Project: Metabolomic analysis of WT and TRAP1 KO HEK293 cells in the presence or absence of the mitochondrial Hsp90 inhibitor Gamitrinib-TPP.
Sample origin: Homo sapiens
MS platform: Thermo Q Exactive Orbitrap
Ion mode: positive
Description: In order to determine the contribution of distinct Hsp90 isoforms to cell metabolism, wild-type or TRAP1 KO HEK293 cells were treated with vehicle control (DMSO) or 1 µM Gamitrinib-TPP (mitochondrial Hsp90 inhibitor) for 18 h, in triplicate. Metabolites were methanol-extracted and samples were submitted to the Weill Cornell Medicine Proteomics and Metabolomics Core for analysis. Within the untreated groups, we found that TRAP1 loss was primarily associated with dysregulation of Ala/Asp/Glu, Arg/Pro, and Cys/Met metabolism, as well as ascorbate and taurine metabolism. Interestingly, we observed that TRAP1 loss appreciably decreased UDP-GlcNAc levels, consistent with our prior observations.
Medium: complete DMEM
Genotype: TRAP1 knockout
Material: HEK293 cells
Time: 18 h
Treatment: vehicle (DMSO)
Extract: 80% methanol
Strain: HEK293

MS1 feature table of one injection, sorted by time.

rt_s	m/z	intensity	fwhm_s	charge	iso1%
634	112.076	6.3e4	20	-	-
635	360.149	2.3e5	13	-	-
635	189.030	2.3e5	14	-	-
635	501.066	2.1e5	8	-	-
635	163.978	2.0e5	20	-	-
635	147.052	2.0e5	6	-	-
635	648.061	1.7e5	7	-	-
635	127.019	1.7e5	13	-	-
635	775.072	1.6e5	10	-	-
635	184.073	1.6e5	6	-	-
635	308.091	1.5e5	6	-	-
635	246.097	1.4e5	7	-	-
635	320.074	1.4e5	8	-	-
635	194.084	1.2e5	8	-	-
635	239.139	1.2e5	7	-	-
635	525.043	1.2e5	10	-	-
635	218.102	9.5e4	5	-	-
635	692.025	8.7e4	11	-	-
635	111.026	8.1e4	5	-	-
635	144.065	7.3e4	7	-	-
636	783.080	2.3e5	11	-	-
636	553.058	2.0e5	6	-	-
636	130.036	1.9e5	21	-	-
636	596.545	1.3e5	8	-	-
636	165.113	1.3e5	25	-	-
636	332.956	9.3e4	21	-	-
637	552.059	2.3e5	8	-	-
637	787.074	1.8e5	11	-	-
637	710.070	1.5e5	15	-	-
637	774.077	1.4e5	12	-	-
637	147.111	1.2e5	5	-	-
637	539.021	1.1e5	10	-	-
637	344.041	6.0e4	7	-	-
639	499.056	2.2e5	8	-	-
639	79.029	2.1e5	197	-	-
639	435.989	1.5e5	14	-	-
639	283.049	1.3e5	15	-	-
639	393.049	1.3e5	7	-	-
639	151.096	1.0e5	16	-	-
639	79.228	9.1e4	11	-	-
640	75.031	2.2e5	12	-	-
640	781.082	1.5e5	12	-	-
640	287.043	1.3e5	15	-	-
640	395.046	1.3e5	4	-	-
640	647.134	8.6e4	9	-	-
640	85.028	5.0e4	20	-	-
641	402.093	2.3e5	7	-	-
641	497.058	1.9e5	8	-	-
641	501.051	1.8e5	8	-	-
641	285.046	1.7e5	12	-	-
641	794.130	1.2e5	6	-	-
641	815.184	7.9e4	5	-	-
641	79.450	5.0e4	19	-	-
642	85.052	2.2e5	18	-	-
642	554.056	1.9e5	9	-	-
642	391.053	1.9e5	14	-	-
642	543.174	1.6e5	6	-	-
642	567.011	1.5e5	18	-	-
642	310.113	7.0e4	19	-	-
642	79.006	5.9e4	15	-	-
643	721.054	2.3e5	9	-	-
643	172.073	2.1e5	16	-	-
643	272.091	1.7e5	8	-	-
643	566.083	1.5e5	7	-	-
643	450.047	8.4e4	15	-	-
643	716.025	7.0e4	18	-	-
644	565.156	2.1e5	6	-	-
644	79.021	6.7e4	13	-	-
644	82.048	5.1e4	61	-	-
646	114.066	2.1e5	33	-	-
646	102.074	1.9e5	19	-	-
646	296.116	1.8e5	7	-	-
646	485.033	1.8e5	8	-	-
646	332.094	1.6e5	5	-	-
646	440.142	1.4e5	8	-	-
647	122.096	2.0e5	20	-	-
647	484.105	1.9e5	7	-	-
647	159.157	1.9e5	9	-	-
647	167.021	1.6e5	11	-	-
647	718.021	1.4e5	16	-	-
647	96.044	1.4e5	11	-	-
648	74.023	1.6e5	15	-	-
648	720.018	1.4e5	12	-	-
648	442.058	7.9e4	18	-	-
648	555.055	7.0e4	15	-	-
648	112.076	5.2e4	25	-	-
649	128.071	1.9e5	24	-	-
649	147.044	1.8e5	16	-	-
649	354.010	1.6e5	9	-	-
649	331.101	1.4e5	9	-	-
649	462.123	1.2e5	11	-	-
649	130.071	1.0e5	6	-	-
649	147.023	8.5e4	8	-	-
649	343.005	4.9e4	13	-	-
650	505.160	2.3e5	6	-	-
650	130.066	2.1e5	20	-	-
650	375.065	1.7e5	9	-	-
650	75.031	1.7e5	4	-	-
650	148.061	1.5e5	11	-	-
650	574.095	1.2e5	4	-	-
651	294.118	2.4e5	12	-	-
651	114.055	9.6e4	5	-	-
653	180.086	2.0e5	12	-	-
653	289.049	1.5e5	11	-	-
653	194.085	1.3e5	20	-	-
653	162.076	1.2e5	31	-	-
653	332.561	1.2e5	5	-	-
653	175.119	1.0e5	7	-	-
653	227.944	9.8e4	5	-	-
653	151.096	9.7e4	21	-	-
653	72.081	9.3e4	8	-	-
653	247.035	9.2e4	8	-	-
653	250.996	8.8e4	7	-	-
653	180.159	8.7e4	6	-	-
654	87.055	2.0e5	10	-	-
654	87.044	1.9e5	13	-	-
654	101.060	1.7e5	10	-	-
654	82.945	1.6e5	7	-	-
654	147.039	1.5e5	4	-	-
654	239.139	1.4e5	15	-	-
654	264.089	9.9e4	8	-	-
654	417.049	8.3e4	8	-	-
654	307.113	8.2e4	4	-	-
654	513.126	8.2e4	7	-	-
654	138.906	8.0e4	6	-	-
654	121.974	7.8e4	6	-	-
654	94.053	7.1e4	12	-	-
654	144.065	7.0e4	7	-	-
654	234.097	4.9e4	6	-	-
655	345.075	2.3e5	10	-	-
655	250.051	1.4e5	14	-	-
655	234.983	1.4e5	6	-	-
655	120.003	1.3e5	5	-	-
655	323.093	1.3e5	7	-	-
655	96.922	1.2e5	8	-	-
655	214.021	1.1e5	7	-	-
655	142.948	8.7e4	7	-	-
655	164.029	8.3e4	6	-	-
655	116.034	8.1e4	7	-	-
655	306.957	7.7e4	7	-	-
655	196.865	7.6e4	5	-	-
655	116.107	6.4e4	5	-	-
655	264.973	6.2e4	9	-	-
655	98.060	6.0e4	38	-	-
655	310.999	6.0e4	7	-	-
655	233.066	5.6e4	8	-	-
655	361.049	5.5e4	5	-	-
655	244.191	5.3e4	10	-	-
655	231.097	5.2e4	12	-	-
655	198.087	5.0e4	5	-	-
656	100.076	2.0e5	25	-	-
656	708.079	2.0e5	16	-	-
656	192.998	1.8e5	10	-	-
656	171.017	1.8e5	7	-	-
656	306.061	1.3e5	10	-	-
656	118.061	1.3e5	15	-	-
656	154.016	1.2e5	4	-	-
656	134.058	8.1e4	9	-	-
656	331.060	6.8e4	7	-	-
656	79.990	6.5e4	7	-	-
656	301.112	5.9e4	8	-	-
656	142.086	5.1e4	27	-	-
656	161.092	5.1e4	15	-	-
656	188.176	4.9e4	27	-	-
656	307.059	2.8e4	15	-	-
657	372.319	1.9e5	491	1	17
657	304.095	1.7e5	7	-	-
657	166.086	1.0e5	34	-	-
657	413.102	9.4e4	11	-	-
657	702.072	6.1e4	6	-	-
657	340.111	5.7e4	6	-	-
657	127.087	5.6e4	32	-	-
657	329.041	5.2e4	19	-	-
657	129.102	4.8e4	31	-	-
657	403.034	4.8e4	6	-	-
657	485.146	4.4e4	10	-	-
657	182.032	4.1e4	27	-	-
657	174.087	3.8e4	12	-	-
657	141.066	3.8e4	9	-	-
657	172.097	3.7e4	24	-	-
657	241.029	3.3e4	6	-	-
657	127.061	3.3e4	21	-	-
657	125.107	3.2e4	6	-	-
657	137.065	2.7e4	26	-	-
659	128.107	1.2e5	35	-	-
659	99.055	8.8e4	32	-	-
659	139.050	7.6e4	28	-	-
659	369.067	5.7e4	15	-	-
659	499.162	5.3e4	7	-	-
659	126.066	5.1e4	12	-	-
659	137.071	4.8e4	25	-	-
659	162.112	4.6e4	25	-	-
659	124.039	4.6e4	32	-	-
659	213.142	3.7e4	30	-	-
659	139.087	3.6e4	26	-	-
659	855.149	3.5e4	9	-	-
659	127.050	3.4e4	8	-	-
659	140.082	3.3e4	9	-	-
659	112.050	3.2e4	30	-	-
659	327.008	3.1e4	16	-	-
